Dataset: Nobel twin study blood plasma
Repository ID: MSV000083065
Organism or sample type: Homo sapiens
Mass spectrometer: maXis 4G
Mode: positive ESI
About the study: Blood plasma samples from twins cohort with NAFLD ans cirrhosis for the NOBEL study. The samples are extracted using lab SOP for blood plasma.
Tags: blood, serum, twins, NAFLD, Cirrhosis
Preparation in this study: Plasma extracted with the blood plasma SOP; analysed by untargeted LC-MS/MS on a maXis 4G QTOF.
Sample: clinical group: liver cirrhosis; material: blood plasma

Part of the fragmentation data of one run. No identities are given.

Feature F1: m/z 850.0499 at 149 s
850.0522 | 15%
809.0058 | 10%
808.0036 | 100%
765.0105 | 5%
724.9745 | 6%
695.9448 | 7%
690.9682 | 6%
676.7773 | 5%
676.0234 | 4%
675.9618 | 5%
660.8328 | 5%
598.9932 | 4%
587.1002 | 4%
586.8387 | 4%
570.8133 | 5%
411.9377 | 4%
243.9384 | 7%
240.1611 | 4%
236.9611 | 10%
228.9087 | 6%
222.9552 | 4%
129.1017 | 6%

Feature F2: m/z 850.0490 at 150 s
850.0495 | 21%
848.2156 | 10%
846.8555 | 9%
809.0040 | 21%
808.0029 | 100%
807.9220 | 15%
702.1284 | 15%
675.9740 | 18%
655.9807 | 10%
631.9238 | 9%
619.7642 | 8%
563.9600 | 8%
432.9336 | 7%
349.9726 | 7%
341.9295 | 9%
320.9146 | 10%
299.9209 | 7%
258.1427 | 8%
248.9164 | 9%
241.0544 | 8%
225.9297 | 16%
157.0314 | 8%

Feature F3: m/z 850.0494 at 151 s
850.0372 | 19%
810.9312 | 4%
809.9918 | 4%
808.9932 | 16%
807.9949 | 100%
612.4332 | 4%
609.3870 | 4%
608.7404 | 5%
583.9658 | 6%
563.9648 | 3%
524.9887 | 4%
472.8271 | 4%
431.9551 | 7%
428.9757 | 4%
409.9472 | 3%
372.1658 | 4%
343.0246 | 6%
319.9344 | 4%
299.9288 | 4%
246.9218 | 4%
236.9615 | 4%
172.0049 | 4%

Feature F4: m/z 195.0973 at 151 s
195.1008 | 100%
183.0484 | 10%
179.1416 | 31%
177.1211 | 30%
177.0539 | 41%
176.1211 | 42%
174.9889 | 47%
155.0257 | 18%
155.0019 | 29%
154.1232 | 28%
151.1625 | 21%
151.1501 | 16%
151.0773 | 12%
137.0936 | 28%
137.0474 | 24%
135.0437 | 59%
133.1050 | 21%
121.0641 | 25%
111.9697 | 46%
107.0446 | 27%
106.9892 | 18%
85.0295 | 34%

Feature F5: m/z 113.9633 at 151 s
113.9625 | 100%
97.0628 | 16%
85.0671 | 14%

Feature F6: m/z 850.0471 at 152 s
850.0406 | 23%
810.0197 | 10%
808.9974 | 9%
808.0005 | 100%
807.8987 | 6%
758.3629 | 4%
695.4536 | 6%
542.7252 | 5%
526.8080 | 4%
503.0043 | 5%
470.7196 | 5%
424.4188 | 5%
409.9519 | 5%
379.9255 | 7%
359.9408 | 7%
319.9337 | 5%
316.8680 | 6%
276.0401 | 6%
245.9380 | 16%
214.0908 | 6%
212.9174 | 8%
129.1021 | 5%

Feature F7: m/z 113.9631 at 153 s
113.9648 | 100%
90.9455 | 4%
83.0611 | 15%

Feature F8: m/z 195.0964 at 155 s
181.1324 | 45%
179.1133 | 84%
177.0102 | 100%
176.0291 | 59%
166.0845 | 97%
154.9895 | 52%
149.1314 | 45%
138.0683 | 44%
133.1009 | 55%
131.0464 | 50%
113.9642 | 59%
91.0552 | 61%

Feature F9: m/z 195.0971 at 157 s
176.0773 | 100%
173.0436 | 35%
168.9824 | 13%
168.0979 | 30%
159.0217 | 34%
156.0136 | 23%
155.0328 | 44%
152.0959 | 28%
151.0964 | 35%
145.0170 | 37%
137.0550 | 23%
135.0413 | 68%
133.8591 | 29%
131.9763 | 28%
125.9665 | 46%
105.0706 | 37%

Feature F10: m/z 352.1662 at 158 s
352.1675 | 100%
309.1009 | 12%
297.3332 | 12%
295.1480 | 16%
293.0927 | 25%
291.1074 | 15%
287.0452 | 13%
284.1894 | 12%
280.0335 | 13%
274.1017 | 15%
266.0975 | 21%
261.0100 | 12%
235.0076 | 14%
224.0912 | 12%
215.0251 | 13%
205.0922 | 39%
198.9726 | 13%
190.9005 | 15%
188.0713 | 73%
179.0434 | 19%
120.0831 | 53%
83.0835 | 14%

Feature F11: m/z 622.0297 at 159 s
622.0275 | 100%
558.0086 | 3%
540.0038 | 13%
477.9884 | 2%
475.9907 | 4%
457.9889 | 3%
455.9906 | 3%
415.9755 | 2%
393.9676 | 3%
352.9453 | 3%
331.9519 | 5%
289.9453 | 3%
288.9304 | 2%
287.9472 | 3%
285.9532 | 3%
269.9363 | 3%
267.9427 | 3%
247.9375 | 4%
245.9358 | 5%
229.9183 | 3%
228.9107 | 2%
210.9227 | 3%

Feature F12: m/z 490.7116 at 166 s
490.7141 | 100%
483.7160 | 7%
460.0590 | 7%
431.2432 | 6%
428.1112 | 6%
410.1606 | 8%
387.1627 | 7%
365.0435 | 7%
355.9533 | 6%
335.0093 | 6%
334.1121 | 11%
324.0955 | 10%
317.0545 | 7%
315.1417 | 9%
313.1060 | 8%
267.0801 | 7%
243.0361 | 6%
222.0673 | 7%
188.0906 | 6%
177.0065 | 6%
165.0836 | 11%
110.0699 | 22%

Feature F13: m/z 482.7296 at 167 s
482.7290 | 100%
480.2617 | 10%
480.2090 | 17%
463.7259 | 8%
430.1415 | 9%
327.8057 | 8%
324.0836 | 14%
312.1534 | 14%
305.1257 | 8%
293.1731 | 8%
286.0998 | 11%
247.0794 | 9%
222.0199 | 9%
220.0325 | 11%
165.0720 | 9%
159.0866 | 11%
155.0824 | 8%
133.0074 | 9%
132.1039 | 27%
110.0712 | 38%
97.0698 | 11%
86.0886 | 13%

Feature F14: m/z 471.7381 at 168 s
462.7320 | 7%
411.9660 | 6%
410.3210 | 6%
407.0768 | 5%
406.1855 | 5%
397.6852 | 9%
397.1876 | 40%
383.2011 | 7%
324.1455 | 10%
296.1477 | 12%
270.1087 | 6%
245.1892 | 33%
220.0325 | 8%
216.1013 | 7%
207.0912 | 7%
201.1202 | 8%
159.0924 | 16%
141.1085 | 5%
132.1013 | 75%
130.0671 | 9%
110.0677 | 11%
86.0963 | 100%

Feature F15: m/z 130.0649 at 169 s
130.0647 | 100%
84.0769 | 9%

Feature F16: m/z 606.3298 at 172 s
606.3314 | 100%
603.2865 | 7%
540.7873 | 6%
532.2754 | 14%
509.5963 | 6%
475.7444 | 7%
449.1938 | 5%
407.2469 | 4%
396.7018 | 6%
379.2536 | 9%
362.1851 | 6%
361.6843 | 9%
324.1446 | 5%
297.1806 | 7%
233.1380 | 6%
225.1684 | 6%
202.0470 | 4%
173.1305 | 7%
159.0928 | 10%
159.0646 | 5%
132.0823 | 7%
86.0943 | 17%

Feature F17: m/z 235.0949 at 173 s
235.0942 | 100%
212.9820 | 8%
210.9515 | 25%
206.0139 | 20%
191.0188 | 6%
175.9969 | 11%
175.0135 | 15%
174.9646 | 15%
165.0034 | 11%
144.0953 | 12%
137.0699 | 22%
133.9331 | 13%
125.0331 | 16%
119.0302 | 18%
111.0451 | 12%

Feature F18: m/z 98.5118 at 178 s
96.0274 | 14%
96.0090 | 19%
87.0036 | 100%
79.9827 | 14%
76.0179 | 15%

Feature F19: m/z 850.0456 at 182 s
850.0476 | 11%
809.9968 | 8%
809.0131 | 11%
808.0052 | 100%
675.9998 | 7%
603.4490 | 5%
578.6549 | 4%
475.8851 | 5%
467.9656 | 4%
423.8088 | 5%
389.1843 | 4%
344.0881 | 5%
301.0000 | 4%
299.9302 | 4%
270.9628 | 5%
253.0027 | 5%
207.9364 | 5%
193.9545 | 5%
162.9613 | 5%
157.0449 | 4%
137.0589 | 4%
115.0370 | 5%

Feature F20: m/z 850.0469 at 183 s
850.0558 | 12%
808.9979 | 10%
808.0011 | 100%
723.1870 | 6%
683.2103 | 7%
675.9708 | 12%
591.2073 | 7%
583.9775 | 8%
563.9493 | 5%
509.1858 | 7%
486.3672 | 8%
451.9370 | 6%
306.1052 | 5%
297.9290 | 5%
284.0941 | 6%
263.0272 | 5%
250.9013 | 8%
243.9470 | 6%
237.9523 | 5%
222.1190 | 6%
111.9742 | 5%
80.9468 | 5%

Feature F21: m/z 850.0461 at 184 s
850.0474 | 11%
808.9998 | 10%
807.9972 | 100%
731.0839 | 6%
675.9747 | 8%
563.9690 | 7%
562.1196 | 7%
543.9989 | 6%
471.9625 | 6%
411.9414 | 7%
335.0605 | 6%
291.9356 | 6%
287.9648 | 6%
256.9722 | 6%
246.9159 | 7%
239.1235 | 7%
221.1006 | 6%
185.9507 | 6%
184.9242 | 6%
183.9532 | 6%
176.1450 | 6%
167.9405 | 8%

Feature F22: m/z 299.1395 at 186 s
299.1395 | 100%
265.1396 | 19%
262.9892 | 18%
239.0331 | 19%
238.9502 | 14%
231.1163 | 16%
230.8419 | 18%
227.1201 | 21%
223.0922 | 14%
217.9408 | 14%
203.0051 | 16%
185.9317 | 16%
184.0761 | 15%
183.1452 | 15%
174.1100 | 27%
168.0960 | 16%
167.1034 | 15%
167.0244 | 19%
162.0752 | 24%
147.0801 | 13%
133.0834 | 13%
116.0676 | 15%

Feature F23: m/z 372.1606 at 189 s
372.1588 | 87%
355.1851 | 4%
342.9958 | 4%
332.1830 | 4%
329.0959 | 4%
297.1674 | 4%
269.0340 | 6%
266.0084 | 9%
256.1012 | 4%
219.0508 | 6%
209.0834 | 5%
205.1036 | 5%
198.1790 | 5%
197.0840 | 10%
177.0851 | 5%
176.0811 | 100%
161.1306 | 6%
148.0870 | 20%
148.0489 | 38%
146.9961 | 5%
135.1176 | 7%
133.0738 | 4%

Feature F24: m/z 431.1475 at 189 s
417.1888 | 12%
411.1700 | 10%
373.0455 | 8%
359.1234 | 8%
345.1477 | 9%
320.8996 | 8%
315.1080 | 8%
304.0167 | 10%
295.0578 | 8%
275.0949 | 12%
256.1089 | 19%
255.1134 | 100%
238.0893 | 37%
229.0706 | 8%
217.0815 | 13%
210.0822 | 11%
195.0911 | 8%
194.0973 | 63%
193.9521 | 12%
167.0030 | 9%
85.0244 | 8%
83.0112 | 12%

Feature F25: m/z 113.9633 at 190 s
113.9620 | 100%
96.0519 | 17%
90.9469 | 5%

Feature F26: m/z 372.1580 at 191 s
372.1558 | 54%
329.0590 | 11%
315.2407 | 9%
313.9173 | 17%
313.0645 | 9%
311.1435 | 9%
280.9846 | 12%
258.0328 | 14%
246.0211 | 11%
239.0627 | 13%
232.0473 | 12%
217.1194 | 11%
211.0823 | 21%
209.0794 | 10%
209.0461 | 10%
202.0811 | 12%
176.0815 | 100%
148.0513 | 44%
143.0683 | 9%
134.0638 | 12%
111.0782 | 12%
109.0975 | 13%

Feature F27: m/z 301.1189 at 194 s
301.1216 | 50%
284.1133 | 15%
279.0331 | 9%
256.1173 | 24%
255.1149 | 100%
241.0922 | 9%
240.0955 | 17%
239.0908 | 10%
238.9912 | 10%
237.1051 | 12%
227.0837 | 10%
217.0724 | 9%
212.0948 | 14%
200.0247 | 9%
188.9707 | 11%
187.0863 | 15%
183.1519 | 9%
166.0540 | 9%
158.0948 | 10%
133.0613 | 12%
114.0239 | 9%
105.0715 | 9%

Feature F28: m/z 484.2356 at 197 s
484.2364 | 74%
439.0751 | 12%
430.4275 | 8%
428.2338 | 10%
424.8803 | 10%
362.0429 | 7%
338.9095 | 9%
325.2949 | 8%
308.2055 | 50%
299.0949 | 9%
246.1185 | 6%
240.0180 | 10%
222.1050 | 10%
197.0807 | 8%
166.0879 | 10%
164.0807 | 9%
156.0886 | 8%
142.0729 | 11%
141.0705 | 100%
141.0511 | 19%
130.0734 | 7%
95.0060 | 8%

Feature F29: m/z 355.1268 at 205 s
355.1295 | 82%
353.1932 | 11%
333.6681 | 3%
325.1076 | 10%
324.1017 | 15%
323.1010 | 100%
320.0831 | 3%
318.0562 | 3%
316.0243 | 3%
297.1068 | 3%
295.0863 | 3%
284.1394 | 3%
279.1140 | 10%
270.0711 | 4%
236.0258 | 3%
229.0748 | 3%
220.0343 | 3%
194.1093 | 3%
165.0132 | 3%
158.9976 | 3%
127.0870 | 4%
109.1005 | 4%

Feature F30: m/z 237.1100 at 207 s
237.1079 | 100%
221.2234 | 9%
215.0258 | 13%
207.0550 | 19%
204.1789 | 12%
197.0500 | 10%
195.9101 | 10%
195.1375 | 11%
195.1023 | 18%
195.0175 | 7%
191.1126 | 11%
182.0062 | 14%
181.0679 | 19%
178.0933 | 12%
177.0894 | 42%
135.1154 | 17%
135.0453 | 15%
130.0624 | 8%
111.9657 | 10%
100.9901 | 17%
83.0075 | 12%

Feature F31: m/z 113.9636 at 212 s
113.9638 | 100%
90.9475 | 10%

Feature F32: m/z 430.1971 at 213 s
398.1642 | 42%
314.0120 | 18%
304.0183 | 28%
288.0600 | 20%
284.1109 | 28%
283.1099 | 77%
256.1140 | 37%
255.1126 | 100%
255.0512 | 18%
252.0500 | 16%
227.1170 | 24%
226.0701 | 15%
217.1375 | 17%
212.1342 | 17%
211.0824 | 17%
189.1014 | 18%
179.1458 | 19%
177.1135 | 16%
123.1185 | 15%
123.0839 | 18%
121.9673 | 19%
116.0687 | 89%

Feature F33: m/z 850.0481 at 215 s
850.0514 | 59%
809.9986 | 5%
809.0012 | 22%
808.0002 | 100%
807.8781 | 5%
807.8161 | 6%
735.6749 | 6%
696.9537 | 6%
693.9100 | 5%
675.9839 | 15%
454.0356 | 5%
451.9550 | 6%
357.9436 | 6%
342.9783 | 5%
340.9570 | 5%
339.9394 | 9%
300.0777 | 5%
283.1271 | 5%
247.9457 | 6%
185.9441 | 5%
175.9894 | 8%
153.9899 | 5%

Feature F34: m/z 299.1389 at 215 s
299.1409 | 100%
284.1053 | 8%
279.0040 | 7%
261.2165 | 10%
257.2540 | 11%
257.1306 | 9%
253.1394 | 8%
239.1157 | 7%
227.1181 | 8%
212.1275 | 15%
211.1210 | 14%
198.1092 | 7%
196.0657 | 8%
171.0523 | 7%
166.0900 | 7%
153.0088 | 8%
146.9714 | 7%
141.9943 | 7%
141.0900 | 11%
123.0842 | 7%
117.0922 | 11%
111.0776 | 8%

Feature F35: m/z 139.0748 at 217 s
139.0769 | 100%
121.1007 | 8%
120.0400 | 12%
116.9730 | 11%
113.0696 | 14%
111.9664 | 4%
97.0636 | 8%
95.9698 | 10%
80.9387 | 10%
79.0234 | 16%

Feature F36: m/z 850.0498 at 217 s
816.7496 | 7%
809.0101 | 13%
807.9977 | 100%
777.1712 | 7%
690.0845 | 8%
675.9747 | 9%
655.9893 | 10%
652.0037 | 7%
647.8333 | 6%
525.6144 | 6%
516.1025 | 8%
474.0758 | 6%
460.0947 | 6%
439.9320 | 6%
378.9874 | 5%
318.9261 | 6%
318.1808 | 7%
236.9564 | 11%
227.9238 | 6%
212.9196 | 8%
209.0759 | 6%
182.0652 | 7%

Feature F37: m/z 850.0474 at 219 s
850.0499 | 12%
809.0037 | 15%
808.0005 | 100%
712.8889 | 6%
675.9846 | 20%
673.1187 | 6%
563.9707 | 15%
559.8846 | 6%
551.0872 | 6%
543.9658 | 6%
410.4320 | 6%
391.9391 | 10%
383.1237 | 6%
315.9419 | 7%
297.1533 | 7%
265.1800 | 6%
258.1187 | 6%
245.0121 | 6%
244.9313 | 7%
228.9111 | 7%
216.9527 | 15%
151.9411 | 7%

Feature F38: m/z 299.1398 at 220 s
299.1424 | 100%
284.1124 | 13%
282.1241 | 15%
272.1563 | 12%
255.1210 | 15%
231.1223 | 24%
231.0805 | 17%
220.1068 | 20%
219.9258 | 14%
219.0979 | 22%
219.0309 | 13%
214.1103 | 12%
213.1058 | 15%
212.1274 | 19%
199.1298 | 13%
192.1104 | 25%
191.1054 | 61%
173.0885 | 15%
168.0631 | 11%
155.1087 | 12%
153.0172 | 14%
133.1016 | 15%

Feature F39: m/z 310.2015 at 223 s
310.2038 | 100%
293.1980 | 6%
284.1190 | 7%
271.9592 | 8%
264.1111 | 6%
251.1259 | 26%
242.1300 | 6%
239.1253 | 10%
197.0756 | 6%
183.0886 | 5%
176.9883 | 6%
175.1329 | 6%
175.0556 | 7%
160.0160 | 7%
149.1332 | 6%
132.0854 | 6%
131.0843 | 13%
121.0985 | 11%
110.9768 | 7%
86.0268 | 5%
85.0278 | 24%
81.0665 | 5%

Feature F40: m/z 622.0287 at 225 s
622.0324 | 100%
540.0018 | 12%
475.9768 | 3%
455.9831 | 5%
393.9635 | 6%
351.9527 | 6%
289.9447 | 3%
287.9477 | 4%
285.9670 | 6%
270.9808 | 4%
269.9380 | 4%
246.9205 | 5%
245.9370 | 6%
244.9256 | 4%
241.9427 | 3%
229.9164 | 4%
228.9082 | 3%
227.9265 | 5%
223.9392 | 4%
212.9183 | 4%
190.9786 | 3%
125.9904 | 4%

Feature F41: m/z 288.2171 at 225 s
288.2187 | 100%
281.1148 | 3%
270.1528 | 6%
253.1414 | 5%
245.0436 | 4%
229.1431 | 28%
229.0583 | 3%
219.9644 | 3%
211.0500 | 3%
202.0061 | 5%
193.2054 | 5%
162.9732 | 4%
155.0213 | 3%
153.0266 | 4%
153.0008 | 4%
145.0920 | 3%
136.1221 | 3%
107.0887 | 5%
98.9737 | 4%
86.0305 | 5%
85.0518 | 3%
85.0271 | 42%

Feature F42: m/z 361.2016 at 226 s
361.2043 | 100%
337.2016 | 4%
325.1534 | 7%
322.0553 | 5%
315.0417 | 4%
313.1745 | 4%
297.0319 | 4%
274.8920 | 3%
271.1479 | 4%
236.0723 | 3%
192.9805 | 4%
189.0956 | 3%
168.0505 | 3%
163.1132 | 11%
161.0947 | 3%
159.0786 | 3%
145.0641 | 3%
137.0985 | 4%
135.0793 | 3%
121.0630 | 5%
105.0713 | 4%
100.8898 | 4%

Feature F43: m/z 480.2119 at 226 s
480.2090 | 100%
473.2042 | 10%
453.2276 | 25%
452.2183 | 56%
434.1970 | 12%
392.1978 | 15%
364.1633 | 12%
347.1607 | 10%
330.1516 | 11%
321.1251 | 10%
319.0553 | 12%
304.1461 | 18%
302.1420 | 14%
238.9287 | 8%
227.9626 | 12%
225.0428 | 10%
221.0186 | 8%
199.1272 | 13%
192.1047 | 8%
172.9919 | 11%
163.0889 | 8%
124.0766 | 9%

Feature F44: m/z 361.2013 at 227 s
361.2047 | 100%
359.0842 | 20%
323.1434 | 17%
319.1180 | 18%
319.0471 | 18%
309.7003 | 22%
289.9930 | 15%
284.0558 | 20%
279.0323 | 15%
267.1791 | 16%
265.0669 | 16%
255.1055 | 17%
238.1756 | 15%
229.1528 | 15%
225.1032 | 16%
218.9908 | 15%
218.0273 | 16%
216.1208 | 16%
204.1155 | 16%
199.1122 | 18%
196.1082 | 15%
163.1086 | 29%

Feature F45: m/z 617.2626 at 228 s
615.2736 | 49%
614.3167 | 76%
600.2265 | 60%
558.0158 | 100%
539.9995 | 34%
445.2013 | 38%
393.9727 | 86%
365.1429 | 46%
316.9572 | 35%
315.1649 | 52%
299.1356 | 61%
298.1243 | 46%
287.9449 | 33%
285.1219 | 35%
267.9412 | 91%
229.1355 | 33%
227.9245 | 85%
226.1050 | 41%
206.9713 | 54%
187.1135 | 34%
158.9030 | 36%
104.1087 | 33%

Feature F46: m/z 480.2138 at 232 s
480.2139 | 100%
453.2183 | 19%
452.2152 | 55%
392.2002 | 12%
380.0338 | 5%
379.1868 | 6%
374.0374 | 5%
358.1647 | 7%
346.1622 | 6%
334.1349 | 5%
316.1457 | 6%
305.1446 | 9%
304.1420 | 6%
299.1364 | 5%
288.1294 | 5%
273.1354 | 5%
267.1165 | 5%
262.1348 | 5%
233.1110 | 5%
201.0702 | 6%
195.1014 | 5%
166.0927 | 6%

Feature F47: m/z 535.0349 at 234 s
535.0349 | 100%
533.2281 | 8%
533.0529 | 6%
497.4515 | 5%
462.5119 | 4%
450.1699 | 4%
366.9908 | 4%
361.2367 | 4%
348.9767 | 27%
346.9797 | 4%
303.9927 | 5%
302.9880 | 27%
301.9800 | 4%
300.9888 | 6%
293.9541 | 4%
205.1139 | 5%
188.0755 | 20%
184.9673 | 5%
183.9496 | 8%
173.1252 | 4%
159.9241 | 3%
137.0019 | 4%

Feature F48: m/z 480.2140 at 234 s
480.2137 | 100%
453.2211 | 13%
452.2234 | 50%
393.2028 | 12%
392.1995 | 31%
383.1347 | 6%
364.1653 | 9%
337.1628 | 8%
330.1874 | 7%
329.1720 | 7%
319.1689 | 7%
311.1274 | 7%
303.1496 | 9%
300.1398 | 10%
299.1371 | 25%
296.9336 | 9%
288.1390 | 10%
278.1686 | 7%
267.1113 | 7%
215.0762 | 6%
166.0884 | 6%
152.0686 | 13%

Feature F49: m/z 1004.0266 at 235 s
945.0056 | 38%
943.9981 | 100%
891.7237 | 13%
889.9509 | 13%
776.9422 | 13%
771.4550 | 10%
718.3367 | 9%
717.9959 | 12%
681.3766 | 10%
679.7552 | 11%
612.4734 | 13%
507.4651 | 10%
428.0180 | 11%
419.3148 | 10%
348.1743 | 10%
324.2118 | 10%
311.1423 | 11%
241.1292 | 10%
227.1023 | 12%
97.0211 | 10%
85.0770 | 15%
83.0218 | 10%

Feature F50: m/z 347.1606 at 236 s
347.1619 | 100%
329.1481 | 33%
315.1367 | 39%
284.9257 | 14%
269.1222 | 16%
231.1112 | 19%
226.1068 | 28%
216.1007 | 46%
215.1196 | 39%
212.0880 | 31%
202.1060 | 14%
191.0755 | 32%
189.0977 | 16%
187.1240 | 14%
184.1682 | 14%
181.0741 | 16%
174.0904 | 14%
173.0753 | 14%
162.0923 | 18%
126.0574 | 14%
118.0575 | 13%
115.0405 | 26%

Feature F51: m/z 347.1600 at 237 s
347.1623 | 100%
315.1342 | 18%
310.2146 | 5%
308.0509 | 8%
269.1321 | 6%
261.0892 | 5%
255.1208 | 6%
241.0891 | 5%
231.1115 | 6%
223.8244 | 5%
218.1232 | 5%
215.1187 | 86%
213.1036 | 7%
187.1265 | 11%
174.0883 | 8%
171.0891 | 5%
148.0732 | 7%
137.0073 | 5%
128.9865 | 7%
118.0812 | 7%
116.9960 | 6%
101.0247 | 5%

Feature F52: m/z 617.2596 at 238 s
617.2682 | 100%
607.5360 | 21%
598.5424 | 32%
582.2503 | 44%
581.0214 | 21%
540.0068 | 32%
481.2138 | 66%
480.2130 | 95%
479.2039 | 29%
465.1992 | 29%
450.2093 | 39%
390.1747 | 21%
351.9619 | 28%
333.1476 | 21%
331.9494 | 19%
291.1322 | 26%
260.0933 | 19%
259.0847 | 44%
256.8825 | 25%
247.9297 | 19%
179.9568 | 20%
125.9919 | 18%

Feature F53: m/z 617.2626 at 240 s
583.2585 | 60%
582.2617 | 62%
482.2226 | 24%
480.2173 | 100%
479.2003 | 36%
479.1649 | 27%
478.2921 | 24%
478.1956 | 58%
455.9945 | 28%
451.1739 | 25%
415.9598 | 26%
393.9684 | 29%
390.1649 | 29%
315.1421 | 24%
309.9510 | 25%
304.1429 | 33%
291.9325 | 25%
290.9278 | 32%
248.9169 | 31%
229.1147 | 24%
227.9269 | 31%
163.0659 | 24%

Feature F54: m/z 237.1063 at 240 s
237.1025 | 57%
218.1146 | 15%
216.0990 | 12%
214.9537 | 11%
195.1019 | 21%
194.0956 | 100%
192.0794 | 28%
185.0666 | 20%
177.0878 | 15%
177.0026 | 18%
174.9651 | 19%
162.0198 | 14%
157.9675 | 8%
150.0325 | 15%
147.0805 | 16%
144.0552 | 21%
98.9850 | 15%

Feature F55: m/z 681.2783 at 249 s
681.2739 | 8%
650.2590 | 8%
649.2574 | 10%
430.1750 | 17%
429.1695 | 69%
383.1700 | 8%
375.0922 | 8%
369.1426 | 13%
323.1371 | 10%
301.1320 | 10%
299.1384 | 100%
297.1269 | 8%
295.1199 | 9%
285.1199 | 24%
284.1182 | 18%
271.1432 | 8%
271.1030 | 9%
252.0974 | 9%
251.1159 | 10%
243.0205 | 8%
224.1069 | 11%
184.1075 | 8%

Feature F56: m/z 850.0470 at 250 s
850.0359 | 11%
809.0102 | 13%
808.0087 | 100%
776.2119 | 7%
718.2148 | 7%
675.9888 | 8%
666.1433 | 7%
604.1134 | 7%
493.0487 | 7%
411.9516 | 6%
407.1086 | 6%
371.1059 | 6%
317.9378 | 8%
296.0857 | 6%
292.1706 | 7%
259.1550 | 6%
228.9136 | 9%
227.0556 | 6%
212.1040 | 6%
211.9531 | 6%
180.9720 | 6%
169.9543 | 6%

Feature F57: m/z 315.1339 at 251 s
313.1543 | 12%
299.1391 | 63%
297.1152 | 14%
287.1449 | 11%
284.1103 | 12%
283.1091 | 100%
255.1077 | 27%
242.0993 | 17%
241.0916 | 24%
238.0087 | 9%
234.7935 | 10%
227.1189 | 48%
226.0696 | 15%
224.1004 | 10%
213.1591 | 9%
212.1293 | 15%
212.0981 | 10%
211.0884 | 24%
198.0878 | 12%
197.1049 | 14%
195.1050 | 11%
169.0648 | 11%

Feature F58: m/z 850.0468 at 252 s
850.0554 | 21%
809.0046 | 17%
807.9992 | 100%
675.9751 | 5%
583.9622 | 6%
563.9928 | 6%
561.6292 | 5%
540.2045 | 5%
539.1397 | 5%
510.2829 | 6%
510.2079 | 5%
504.2685 | 7%
386.0740 | 7%
335.1499 | 5%
322.9329 | 5%
285.1590 | 5%
250.9086 | 5%
245.9394 | 10%
227.9240 | 7%
221.9522 | 5%
200.1391 | 5%
151.0742 | 5%

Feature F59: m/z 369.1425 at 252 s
369.1479 | 68%
367.2004 | 7%
367.1763 | 5%
339.2086 | 4%
339.1279 | 7%
338.1227 | 19%
337.1189 | 100%
328.1068 | 4%
325.1366 | 3%
311.0721 | 3%
301.2558 | 4%
300.0724 | 4%
293.1788 | 4%
291.1028 | 3%
264.0393 | 4%
253.1375 | 11%
238.1028 | 4%
206.1353 | 3%
199.0939 | 4%
191.9380 | 4%
168.8607 | 3%
80.9430 | 3%

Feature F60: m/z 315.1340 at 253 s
315.1364 | 100%
299.1400 | 21%
297.1215 | 29%
287.1374 | 26%
284.1159 | 8%
283.1047 | 18%
269.1244 | 9%
256.1190 | 10%
255.1169 | 50%
230.0990 | 8%
227.1185 | 40%
225.1023 | 14%
224.1026 | 7%
211.1156 | 7%
211.0916 | 8%
207.0905 | 7%
199.1192 | 17%
198.1111 | 8%
198.0567 | 7%
197.0727 | 7%
178.0267 | 7%
85.1002 | 7%

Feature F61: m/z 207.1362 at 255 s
207.1352 | 100%
200.9849 | 5%
184.9664 | 13%
173.0510 | 12%
161.1345 | 19%
149.0130 | 26%
125.0056 | 21%
119.0845 | 9%
97.0053 | 11%
84.9587 | 15%
80.9489 | 28%

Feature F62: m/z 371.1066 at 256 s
371.1100 | 100%
363.1215 | 14%
351.2090 | 7%
343.0432 | 5%
337.2214 | 6%
337.1101 | 7%
325.1830 | 5%
287.0758 | 7%
264.1103 | 6%
227.1079 | 7%
196.1168 | 6%
190.8928 | 5%
187.0320 | 7%
179.0971 | 6%
177.0875 | 7%
174.0279 | 9%
167.0360 | 7%
162.0901 | 6%
156.8138 | 7%
150.0807 | 9%
149.0849 | 6%
148.0749 | 56%

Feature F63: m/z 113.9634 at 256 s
114.1233 | 5%
114.0860 | 13%
113.9641 | 100%
113.0607 | 14%
